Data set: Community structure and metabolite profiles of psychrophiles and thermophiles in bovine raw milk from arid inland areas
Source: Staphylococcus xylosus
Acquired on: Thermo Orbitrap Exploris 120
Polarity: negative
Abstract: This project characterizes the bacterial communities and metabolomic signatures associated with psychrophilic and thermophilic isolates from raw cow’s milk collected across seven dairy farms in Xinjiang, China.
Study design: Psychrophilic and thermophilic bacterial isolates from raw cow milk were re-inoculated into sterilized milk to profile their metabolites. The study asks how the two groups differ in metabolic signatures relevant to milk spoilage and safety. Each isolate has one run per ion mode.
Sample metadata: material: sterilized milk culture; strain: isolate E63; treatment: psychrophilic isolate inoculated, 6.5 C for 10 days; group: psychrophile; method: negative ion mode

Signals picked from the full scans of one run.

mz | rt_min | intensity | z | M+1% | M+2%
178.8593 | 0.73 | 4.4e4 | - | - | -
144.8699 | 0.73 | 4.3e4 | - | - | -
303.0729 | 0.73 | 4.2e4 | - | - | -
116.0356 | 0.73 | 4.2e4 | - | - | -
257.8374 | 0.73 | 4.2e4 | - | - | -
390.9149 | 0.73 | 4.1e4 | - | - | -
102.0200 | 0.73 | 3.9e4 | - | - | -
214.8802 | 0.73 | 3.7e4 | - | - | -
306.8576 | 0.73 | 3.7e4 | - | - | -
176.8593 | 0.73 | 3.5e4 | - | - | -
188.0569 | 0.73 | 3.5e4 | - | - | -
356.9162 | 0.73 | 3.4e4 | - | - | -
105.0196 | 0.73 | 3.3e4 | - | - | -
308.8558 | 0.73 | 3.3e4 | - | - | -
398.9159 | 0.73 | 3.3e4 | - | - | -
124.9910 | 0.73 | 3.2e4 | - | - | -
182.8620 | 0.73 | 3.2e4 | - | - | -
411.9247 | 0.73 | 3.2e4 | - | - | -
172.0619 | 0.73 | 3.2e4 | - | - | -
145.0622 | 0.73 | 3.2e4 | - | - | -
395.9144 | 0.73 | 3.1e4 | - | - | -
408.9257 | 0.73 | 3.1e4 | - | - | -
354.9125 | 0.73 | 2.9e4 | - | - | -
199.0197 | 0.73 | 2.8e4 | - | - | -
337.0783 | 0.73 | 2.8e4 | - | - | -
195.0513 | 0.73 | 2.8e4 | - | - | -
234.9314 | 0.73 | 2.8e4 | - | - | -
251.9458 | 0.73 | 2.7e4 | - | - | -
413.9250 | 0.73 | 2.6e4 | - | - | -
212.0084 | 0.73 | 2.6e4 | - | - | -
162.0411 | 0.73 | 2.6e4 | - | - | -
260.8400 | 0.73 | 2.5e4 | - | - | -
182.8569 | 0.73 | 2.5e4 | - | - | -
443.1416 | 0.73 | 2.4e4 | - | - | -
149.0460 | 0.73 | 2.4e4 | - | - | -
174.0416 | 0.73 | 2.3e4 | - | - | -
311.9128 | 0.73 | 2.3e4 | - | - | -
416.9264 | 0.73 | 2.3e4 | - | - | -
251.0777 | 0.73 | 2.2e4 | - | - | -
334.9017 | 0.73 | 2.2e4 | - | - | -
104.0356 | 0.73 | 2.2e4 | - | - | -
344.8868 | 0.73 | 2.1e4 | - | - | -
178.9033 | 0.73 | 2.1e4 | - | - | -
193.0147 | 0.73 | 2.1e4 | - | - | -
217.0303 | 0.73 | 2.0e4 | - | - | -
312.9380 | 0.73 | 2.0e4 | - | - | -
308.0995 | 0.73 | 1.9e4 | - | - | -
447.0924 | 0.73 | 1.9e4 | - | - | -
253.9419 | 0.73 | 1.8e4 | - | - | -
367.8982 | 0.73 | 1.8e4 | - | - | -
333.9032 | 0.73 | 1.7e4 | - | - | -
166.0513 | 0.73 | 1.7e4 | - | - | -
316.9359 | 0.73 | 1.6e4 | - | - | -
237.0620 | 0.73 | 1.6e4 | - | - | -
274.0938 | 0.73 | 1.6e4 | - | - | -
351.9136 | 0.73 | 1.5e4 | - | - | -
193.8159 | 0.73 | 1.5e4 | - | - | -
158.0462 | 0.73 | 1.5e4 | - | - | -
186.0775 | 0.73 | 1.4e4 | - | - | -
203.0677 | 0.73 | 1.4e4 | - | - | -
163.0615 | 0.73 | 1.4e4 | - | - | -
170.9973 | 0.74 | 1.1e5 | - | - | -
153.8689 | 0.74 | 7.7e4 | - | - | -
257.0421 | 0.74 | 7.3e4 | - | - | -
177.8603 | 0.74 | 6.7e4 | - | - | -
155.8660 | 0.74 | 5.5e4 | - | - | -
302.0014 | 0.74 | 5.0e4 | - | - | -
215.0676 | 0.74 | 4.8e4 | - | - | -
176.0568 | 0.74 | 4.6e4 | - | - | -
194.9939 | 0.74 | 4.1e4 | - | - | -
314.8585 | 0.74 | 4.0e4 | - | - | -
311.8567 | 0.74 | 3.4e4 | - | - | -
270.9762 | 0.74 | 3.2e4 | - | - | -
292.1045 | 0.74 | 3.2e4 | - | - | -
288.9866 | 0.74 | 3.0e4 | - | - | -
179.8610 | 0.74 | 3.0e4 | - | - | -
175.0251 | 0.74 | 2.7e4 | - | - | -
115.0211 | 0.74 | 2.6e4 | - | - | -
126.0200 | 0.74 | 2.6e4 | - | - | -
165.0409 | 0.74 | 2.4e4 | - | - | -
392.9133 | 0.74 | 2.4e4 | - | - | -
156.9816 | 0.74 | 2.3e4 | - | - | -
332.9028 | 0.74 | 2.3e4 | - | - | -
249.9247 | 0.74 | 2.1e4 | - | - | -
335.9025 | 0.74 | 2.0e4 | - | - | -
174.8399 | 0.74 | 1.9e4 | - | - | -
172.9473 | 0.74 | 1.8e4 | - | - | -
172.8429 | 0.74 | 1.8e4 | - | - | -
315.9370 | 0.74 | 1.8e4 | - | - | -
155.0466 | 0.74 | 1.5e4 | - | - | -
152.0357 | 0.74 | 1.3e4 | - | - | -
171.9473 | 0.74 | 1.8e5 | - | - | -
187.0423 | 0.74 | 1.3e5 | - | - | -
254.8825 | 0.74 | 7.6e4 | - | - | -
191.8583 | 0.74 | 7.4e4 | - | - | -
252.8847 | 0.74 | 7.2e4 | - | - | -
182.9304 | 0.74 | 6.6e4 | - | - | -
140.9865 | 0.74 | 4.9e4 | - | - | -
186.0460 | 0.74 | 4.7e4 | - | - | -
221.0128 | 0.74 | 3.9e4 | - | - | -
229.0028 | 0.74 | 3.4e4 | - | - | -
268.9466 | 0.74 | 2.9e4 | - | - | -
150.8900 | 0.74 | 2.5e4 | - | - | -
160.0618 | 0.74 | 1.6e4 | - | - | -
256.8806 | 0.74 | 1.4e4 | - | - | -
199.8054 | 0.75 | 1.5e5 | - | - | -
235.9541 | 0.75 | 1.4e5 | - | - | -
216.8809 | 0.75 | 1.3e5 | - | - | -
218.8769 | 0.75 | 8.5e4 | - | - | -
343.8864 | 0.75 | 6.9e4 | - | - | -
112.9553 | 0.75 | 5.8e4 | - | - | -
190.8597 | 0.75 | 5.4e4 | - | - | -
345.8835 | 0.75 | 4.7e4 | 1 | 31 | -
138.8903 | 0.75 | 4.6e4 | - | - | -
201.8025 | 0.75 | 3.6e4 | - | - | -
313.9312 | 0.75 | 2.8e4 | - | - | -
237.9503 | 0.75 | 2.7e4 | - | - | -
339.9279 | 0.75 | 2.1e4 | - | - | -
417.0715 | 0.75 | 1.4e4 | - | - | -
384.0790 | 0.75 | 1.0e5 | 1 | 20 | -
275.9966 | 0.75 | 2.6e4 | - | - | -
232.0103 | 0.75 | 2.0e4 | - | - | -
355.0998 | 0.75 | 2.0e4 | - | - | -
227.9610 | 0.76 | 1.9e5 | - | - | -
178.8444 | 0.76 | 7.2e4 | - | - | -
485.1518 | 0.76 | 6.6e4 | 1 | 23 | -
180.8424 | 0.76 | 6.3e4 | - | - | -
347.9258 | 0.76 | 3.4e4 | - | - | -
800.2335 | 0.76 | 3.0e4 | - | - | -
548.1480 | 0.76 | 2.4e4 | - | - | -
228.9613 | 0.76 | 2.4e4 | - | - | -
229.9199 | 0.76 | 1.9e4 | - | - | -
280.8673 | 0.76 | 1.6e4 | - | - | -
231.9439 | 0.76 | 1.5e4 | - | - | -
890.2649 | 0.77 | 1.8e5 | 1 | 32 | 13
198.9043 | 0.77 | 1.4e5 | - | - | -
249.8922 | 0.77 | 8.8e4 | - | - | -
110.9759 | 0.77 | 8.8e4 | - | - | -
272.9714 | 0.77 | 8.5e4 | - | - | -
421.0353 | 0.77 | 7.3e4 | - | - | -
162.9141 | 0.77 | 7.1e4 | - | - | -
240.9026 | 0.77 | 6.3e4 | - | - | -
115.9210 | 0.77 | 4.6e4 | - | - | -
599.1512 | 0.77 | 3.3e4 | - | - | -
197.9065 | 0.77 | 3.3e4 | - | - | -
813.1895 | 0.77 | 3.3e4 | - | - | -
103.0404 | 0.77 | 2.6e4 | - | - | -
583.0895 | 0.77 | 2.5e4 | - | - | -
975.2429 | 0.77 | 2.5e4 | - | - | -
163.9123 | 0.77 | 2.3e4 | - | - | -
651.1367 | 0.77 | 8.0e4 | - | - | -
423.0334 | 0.77 | 6.8e4 | - | - | -
679.2134 | 0.77 | 3.8e4 | 2 | 54 | -
159.9195 | 0.77 | 2.5e4 | - | - | -
653.1910 | 0.77 | 1.7e4 | - | - | -
478.1424 | 0.77 | 1.7e4 | - | - | -
201.9064 | 0.77 | 1.3e4 | - | - | -
437.0974 | 0.78 | 1.8e5 | 1 | 13 | -
615.1462 | 0.78 | 9.6e4 | - | - | -
537.0231 | 0.78 | 9.0e4 | 1 | 32 | -
455.0714 | 0.78 | 8.2e4 | - | - | -
241.0472 | 0.78 | 8.1e4 | - | - | -
783.2433 | 0.78 | 7.1e4 | 2 | 64 | -
491.1381 | 0.78 | 6.8e4 | - | - | -
420.1001 | 0.78 | 4.4e4 | - | - | -
601.1330 | 0.78 | 4.3e4 | - | - | -
760.2392 | 0.78 | 4.0e4 | - | - | -
702.7182 | 0.78 | 3.9e4 | - | - | -
304.0428 | 0.78 | 3.6e4 | - | - | -
827.2692 | 0.78 | 3.3e4 | - | - | -
622.1015 | 0.78 | 2.5e4 | - | - | -
593.1589 | 0.78 | 2.5e4 | - | - | -
881.2562 | 0.78 | 1.3e5 | 1 | 22 | 30
908.2752 | 0.78 | 8.7e4 | 1 | 45 | -
701.1925 | 0.78 | 8.3e4 | - | - | -
483.1030 | 0.78 | 5.2e4 | - | - | -
863.2463 | 0.78 | 3.7e4 | - | - | -
865.2433 | 0.78 | 2.4e4 | - | - | -
354.9566 | 0.78 | 2.3e4 | - | - | -
477.0120 | 0.78 | 9.4e4 | - | - | -
217.8785 | 0.78 | 8.5e4 | - | - | -
621.1895 | 0.78 | 5.1e4 | 2 | 42 | -
221.0670 | 0.78 | 4.9e4 | - | - | -
462.0651 | 0.78 | 4.4e4 | - | - | -
781.2021 | 0.78 | 4.3e4 | - | - | -
219.8756 | 0.78 | 3.3e4 | - | - | -
427.0687 | 0.78 | 3.3e4 | - | - | -
442.0374 | 0.78 | 3.1e4 | - | - | -
130.0512 | 0.78 | 2.6e4 | - | - | -
425.0713 | 0.79 | 1.3e5 | - | - | -
187.0979 | 0.79 | 9.3e4 | - | - | -
621.0992 | 0.79 | 8.6e4 | - | - | -
190.8596 | 0.79 | 5.9e4 | - | - | -
479.1085 | 0.79 | 4.8e4 | - | - | -
104.0356 | 0.79 | 4.2e4 | - | - | -
379.0699 | 0.79 | 3.3e4 | - | - | -
192.8566 | 0.79 | 3.1e4 | - | - | -
873.2751 | 0.79 | 8.6e4 | 1 | 41 | -
241.0028 | 0.79 | 3.4e4 | - | - | -
828.2725 | 0.79 | 2.5e4 | - | - | -
116.0720 | 0.80 | 4.5e4 | - | - | -
329.0845 | 0.80 | 1.1e5 | - | - | -
903.2718 | 0.80 | 8.5e4 | 2 | 97 | -
474.1475 | 0.80 | 6.9e4 | - | - | -
158.9595 | 0.80 | 6.1e4 | - | - | -
732.2114 | 0.80 | 6.1e4 | - | - | -
665.2158 | 0.80 | 4.9e4 | - | - | -
124.0407 | 0.80 | 4.8e4 | - | - | -
513.1132 | 0.80 | 4.7e4 | - | - | -
899.2819 | 0.80 | 3.9e4 | - | - | -
471.0674 | 0.80 | 3.8e4 | - | - | -
302.0652 | 0.80 | 3.7e4 | - | - | -
295.2282 | 0.80 | 3.4e4 | - | - | -
291.0398 | 0.80 | 3.1e4 | - | - | -
374.0945 | 0.81 | 1.7e5 | - | - | -
149.0458 | 0.81 | 1.6e5 | - | - | -
845.2792 | 0.81 | 1.5e5 | 1 | 32 | -
745.2277 | 0.81 | 1.1e5 | - | - | -
446.1524 | 0.81 | 1.1e5 | - | - | -
457.0510 | 0.81 | 7.5e4 | - | - | -
170.9972 | 0.81 | 7.0e4 | - | - | -
517.0732 | 0.81 | 6.8e4 | - | - | -
913.2521 | 0.81 | 5.8e4 | - | - | -
357.1044 | 0.81 | 5.3e4 | - | - | -
263.0776 | 0.81 | 5.1e4 | - | - | -
266.0886 | 0.81 | 5.0e4 | - | - | -
885.7890 | 0.81 | 4.9e4 | - | - | -
272.0628 | 0.81 | 4.8e4 | - | - | -
181.0720 | 0.81 | 3.9e4 | - | - | -
349.0722 | 0.81 | 3.0e4 | - | - | -
144.9236 | 0.81 | 2.1e4 | - | - | -
484.0005 | 0.81 | 1.2e5 | - | - | -
489.0024 | 0.81 | 9.5e4 | - | - | -
125.0247 | 0.81 | 7.2e4 | - | - | -
299.0989 | 0.81 | 6.8e4 | - | - | -
306.9690 | 0.81 | 5.2e4 | - | - | -
385.0994 | 0.81 | 4.3e4 | - | - | -
323.0989 | 0.81 | 4.2e4 | - | - | -
400.9234 | 0.81 | 3.4e4 | - | - | -
885.2767 | 0.82 | 1.7e5 | 1 | 49 | -
484.9996 | 0.82 | 1.3e5 | - | - | -
481.0017 | 0.82 | 1.0e5 | - | - | -
439.0876 | 0.82 | 9.8e4 | - | - | -
347.0752 | 0.82 | 9.2e4 | - | - | -
486.0014 | 0.82 | 8.0e4 | - | - | -
483.0000 | 0.82 | 7.7e4 | - | - | -
495.1030 | 0.82 | 7.5e4 | - | - | -
185.0132 | 0.82 | 6.0e4 | - | - | -
493.1238 | 0.82 | 5.8e4 | - | - | -
470.1521 | 0.82 | 5.6e4 | - | - | -
273.0291 | 0.82 | 5.5e4 | - | - | -
402.0896 | 0.82 | 4.9e4 | - | - | -
487.2158 | 0.82 | 4.5e4 | - | - | -
527.1287 | 0.82 | 4.3e4 | - | - | -
114.9344 | 0.82 | 4.3e4 | - | - | -
346.0261 | 0.82 | 4.1e4 | - | - | -
339.0937 | 0.82 | 3.8e4 | - | - | -
178.0513 | 0.82 | 2.9e4 | - | - | -
171.0666 | 0.82 | 1.9e5 | - | - | -
441.0348 | 0.82 | 1.5e5 | - | - | -
871.2759 | 0.82 | 1.2e5 | 1 | 35 | -
112.9858 | 0.82 | 1.1e5 | - | - | -
145.0509 | 0.82 | 9.9e4 | - | - | -
261.9790 | 0.82 | 9.6e4 | - | - | -
381.1043 | 0.82 | 9.5e4 | - | - | -
152.9866 | 0.82 | 9.4e4 | - | - | -
276.9873 | 0.82 | 7.1e4 | - | - | -
304.9783 | 0.82 | 5.2e4 | - | - | -
371.1200 | 0.82 | 5.1e4 | - | - | -
231.0280 | 0.82 | 4.2e4 | - | - | -
402.9243 | 0.82 | 4.1e4 | - | - | -
289.0700 | 0.82 | 3.2e4 | - | - | -
245.0438 | 0.82 | 3.1e4 | - | - | -
158.9938 | 0.82 | 2.4e4 | - | - | -
175.0614 | 0.82 | 1.8e4 | - | - | -
463.0937 | 0.83 | 1.8e5 | - | - | -
625.1475 | 0.83 | 1.3e5 | - | - | -
528.1628 | 0.83 | 1.2e5 | - | - | -
546.1736 | 0.83 | 1.2e5 | - | - | -
282.0341 | 0.83 | 8.7e4 | - | - | -
708.2271 | 0.83 | 7.6e4 | - | - | -
117.9289 | 0.83 | 7.5e4 | - | - | -
361.0929 | 0.83 | 6.6e4 | - | - | -
797.2178 | 0.83 | 5.6e4 | - | - | -
751.2124 | 0.83 | 5.5e4 | - | - | -
462.0976 | 0.83 | 5.1e4 | - | - | -
533.1735 | 0.83 | 4.9e4 | - | - | -
611.1454 | 0.83 | 3.5e4 | - | - | -
192.9117 | 0.83 | 3.5e4 | - | - | -
445.0729 | 0.83 | 3.4e4 | - | - | -
418.1203 | 0.83 | 3.2e4 | - | - | -
242.9606 | 0.83 | 2.5e4 | - | - | -
187.0615 | 0.83 | 1.4e5 | - | - | -
337.0953 | 0.83 | 8.9e4 | - | - | -
361.0076 | 0.83 | 6.3e4 | - | - | -
258.0566 | 0.83 | 6.0e4 | - | - | -
277.0740 | 0.83 | 4.5e4 | - | - | -
243.0183 | 0.83 | 4.3e4 | - | - | -
397.1162 | 0.83 | 4.1e4 | - | - | -
401.1305 | 0.83 | 3.9e4 | - | - | -
359.1198 | 0.83 | 3.8e4 | - | - | -
165.0408 | 0.83 | 2.6e4 | - | - | -
248.9710 | 0.83 | 2.5e4 | - | - | -
205.0527 | 0.83 | 2.5e4 | - | - | -
383.1006 | 0.83 | 1.9e4 | - | - | -
391.1017 | 0.83 | 1.6e4 | - | - | -
523.0904 | 0.84 | 1.8e5 | 1 | 20 | -
255.0627 | 0.84 | 1.2e5 | - | - | -
394.1357 | 0.84 | 6.7e4 | - | - | -
424.0320 | 0.84 | 6.2e4 | 1 | 37 | -
365.0899 | 0.84 | 5.3e4 | - | - | -
477.0851 | 0.84 | 5.2e4 | - | - | -
177.0407 | 0.84 | 5.2e4 | - | - | -
409.0969 | 0.84 | 4.2e4 | - | - | -
617.1552 | 0.84 | 3.6e4 | - | - | -
349.0948 | 0.84 | 3.3e4 | - | - | -
196.9040 | 0.84 | 3.0e4 | - | - | -
220.0830 | 0.84 | 2.7e4 | - | - | -
242.9439 | 0.84 | 2.6e4 | - | - | -
327.0937 | 0.84 | 2.4e4 | - | - | -
162.8936 | 0.84 | 1.7e4 | - | - | -
190.9656 | 0.84 | 9.3e4 | - | - | -
545.0726 | 0.84 | 5.2e4 | - | - | -
185.0091 | 0.84 | 5.1e4 | - | - | -
351.1108 | 0.84 | 4.4e4 | - | - | -
199.0251 | 0.84 | 4.4e4 | - | - | -
272.8836 | 0.84 | 4.0e4 | - | - | -
591.0783 | 0.84 | 3.9e4 | - | - | -
386.0942 | 0.84 | 2.4e4 | - | - | -
111.0454 | 0.84 | 2.3e4 | - | - | -
337.0162 | 0.84 | 1.9e4 | - | - | -
310.9317 | 0.84 | 1.8e4 | - | - | -
147.0666 | 0.84 | 1.6e4 | - | - | -
155.0466 | 0.84 | 1.5e4 | - | - | -
629.0557 | 0.84 | 1.3e4 | - | - | -
307.0848 | 0.85 | 4.7e4 | - | - | -
146.9662 | 0.85 | 4.0e4 | - | - | -
209.0670 | 0.85 | 3.4e4 | - | - | -
163.0614 | 0.85 | 3.2e4 | - | - | -
196.9106 | 0.85 | 3.1e4 | - | - | -
697.0423 | 0.85 | 2.0e4 | - | - | -
213.0175 | 0.85 | 1.9e4 | - | - | -
378.9185 | 0.85 | 1.6e4 | - | - | -
139.0041 | 0.85 | 1.3e4 | - | - | -
613.0597 | 0.85 | 2.4e4 | - | - | -
171.9814 | 0.86 | 1.4e5 | - | - | -
429.1203 | 0.86 | 1.2e5 | - | - | -
170.9850 | 0.86 | 3.8e4 | - | - | -
355.1249 | 0.86 | 2.0e4 | - | - | -
239.0776 | 0.87 | 1.2e5 | 1 | 10 | -
144.0669 | 0.87 | 2.9e4 | - | - | -
343.1038 | 0.87 | 2.6e4 | - | - | -
220.0723 | 0.87 | 1.8e5 | - | - | -
219.0759 | 0.87 | 9.2e4 | - | - | -
283.1556 | 0.87 | 5.6e4 | - | - | -
154.9912 | 0.87 | 5.1e4 | - | - | -
192.0412 | 0.87 | 4.6e4 | - | - | -
219.0517 | 0.87 | 4.1e4 | - | - | -
128.9917 | 0.87 | 3.3e4 | - | - | -
246.1109 | 0.87 | 2.7e4 | - | - | -
191.0446 | 0.87 | 2.7e4 | - | - | -
281.1399 | 0.87 | 2.5e4 | - | - | -
218.0555 | 0.87 | 2.1e4 | - | - | -
274.0821 | 0.87 | 2.1e4 | - | - | -
199.0977 | 0.87 | 1.9e4 | - | - | -
280.0938 | 0.87 | 1.7e4 | - | - | -
115.0403 | 0.88 | 7.0e4 | - | - | -
180.9733 | 0.88 | 5.3e4 | - | - | -
270.0572 | 0.88 | 4.0e4 | - | - | -
275.0781 | 0.88 | 3.7e4 | - | - | -
186.1138 | 0.88 | 3.4e4 | - | - | -
466.0288 | 0.88 | 3.3e4 | 2 | 55 | -
130.9988 | 0.88 | 3.3e4 | - | - | -
297.1349 | 0.88 | 2.8e4 | - | - | -
385.1355 | 0.88 | 2.1e4 | - | - | -
131.0716 | 0.88 | 2.0e4 | - | - | -
201.1133 | 0.88 | 1.9e4 | - | - | -
163.0404 | 0.88 | 1.9e4 | - | - | -
235.0252 | 0.88 | 1.8e4 | - | - | -
153.9948 | 0.88 | 1.5e4 | - | - | -
210.9775 | 0.88 | 5.2e4 | - | - | -
292.0390 | 0.88 | 4.5e4 | - | - | -
134.0475 | 0.88 | 3.3e4 | - | - | -
243.0626 | 0.88 | 2.3e4 | - | - | -
636.8576 | 0.88 | 2.2e4 | - | - | -
180.0670 | 0.88 | 2.0e4 | - | - | -
103.0403 | 0.88 | 1.9e4 | - | - | -
208.9419 | 0.88 | 1.6e4 | - | - | -
135.0315 | 0.88 | 1.4e4 | - | - | -
179.0353 | 0.88 | 1.4e4 | - | - | -
187.0251 | 0.88 | 1.4e4 | - | - | -
528.8778 | 0.89 | 5.0e4 | 1 | 16 | -
258.9429 | 0.89 | 2.8e4 | - | - | -
568.8704 | 0.89 | 2.6e4 | - | - | -
191.0353 | 0.89 | 2.3e4 | - | - | -
248.9609 | 0.89 | 8.9e4 | - | - | -
286.9378 | 0.89 | 7.7e4 | - | - | -
100.9339 | 0.89 | 6.4e4 | - | - | -
424.9289 | 0.89 | 5.1e4 | - | - | -
138.0563 | 0.89 | 2.4e4 | - | - | -
